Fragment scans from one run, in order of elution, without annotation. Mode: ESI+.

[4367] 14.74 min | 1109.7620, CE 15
1107.2550 [999]
991.2861 [852]
1104.3267 [778]
923.7981 [766]
1088.4659 [735]
1106.8236 [694]
1103.2528 [686]
1103.7455 [677]
1007.7905 [672]
1103.1500 [651]
1088.2793 [649]
1034.2401 [608]
1090.5637 [605]
1055.4568 [603]

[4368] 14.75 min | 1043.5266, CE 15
1030.5251 [999]
923.7595 [974]
1039.8445 [837]
1039.5188 [821]
986.1919 [722]
956.9104 [692]
1028.8777 [661]
1012.5892 [645]
864.6138 [601]
1043.5408 [535]
916.1698 [483]
712.5192 [466]
993.3162 [466]
833.4524 [461]

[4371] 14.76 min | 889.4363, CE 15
856.4658 [999]
876.9286 [652]
107.0693 [496]
840.3154 [483]
851.9513 [477]
70.9945 [438]
270.7548 [438]
78.0037 [434]
848.8976 [421]
175.1391 [415]
885.4255 [403]
224.1127 [393]
738.7928 [380]
670.4832 [369]

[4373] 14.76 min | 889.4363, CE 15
852.3413 [999]
736.4088 [887]
812.4707 [887]
848.7119 [745]
753.1033 [632]
811.8104 [603]
784.1861 [545]
876.5833 [531]
863.2995 [527]
834.5104 [523]
831.1962 [512]
339.7456 [505]
889.4417 [505]
84.0460 [501]

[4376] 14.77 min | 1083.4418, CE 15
946.2344 [999]
1026.6202 [989]
1034.1290 [856]
1077.6670 [845]
1067.9541 [769]
1009.0048 [740]
913.6420 [710]
1076.8892 [670]
1081.2284 [654]
955.9069 [651]
1011.6935 [645]
1044.5553 [635]
1043.8447 [626]
1069.3268 [606]

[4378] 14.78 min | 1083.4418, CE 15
1079.0074 [999]
955.2598 [561]
1076.6768 [493]
1080.2084 [466]
1053.1837 [452]
1039.7039 [436]
947.2593 [409]
760.2412 [405]
948.4074 [392]
1080.7181 [392]
1079.1023 [389]
939.1720 [373]
1073.4369 [371]
1029.9171 [331]

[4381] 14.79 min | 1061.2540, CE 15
1054.9568 [999]
1029.6356 [934]
1055.9034 [865]
907.0905 [836]
1008.2373 [814]
962.3331 [762]
1059.6960 [697]
960.7053 [653]
1000.1838 [616]
933.6906 [608]
983.3874 [577]
895.9115 [555]
991.9939 [486]
883.2751 [468]

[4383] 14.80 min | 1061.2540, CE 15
1027.6572 [999]
1048.6865 [851]
225.0350 [806]
1055.2008 [615]
918.1129 [582]
1034.3123 [529]
906.0103 [490]
1052.1804 [464]
854.6290 [456]
1047.3901 [456]
1058.2434 [453]
989.8228 [450]
769.4050 [411]
394.0915 [400]

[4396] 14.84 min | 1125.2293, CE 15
1111.8466 [999]
1091.0537 [980]
1113.6848 [930]
1029.3987 [919]
1066.5594 [890]
964.0962 [825]
953.2126 [773]
1088.1102 [700]
1016.6169 [688]
1032.2654 [655]
984.1710 [626]
894.6715 [622]
1121.3750 [610]
1121.0848 [592]

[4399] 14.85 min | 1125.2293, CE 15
1123.0455 [999]
887.9704 [436]
1114.7003 [410]
1123.1592 [341]
1119.9697 [330]
999.9228 [328]
967.8503 [314]
1051.3900 [269]
1088.8740 [258]
1092.9884 [252]
975.6174 [250]
1101.9166 [244]
626.3419 [234]
1122.9390 [217]

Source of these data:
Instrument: Waters SYNAPT G2-S
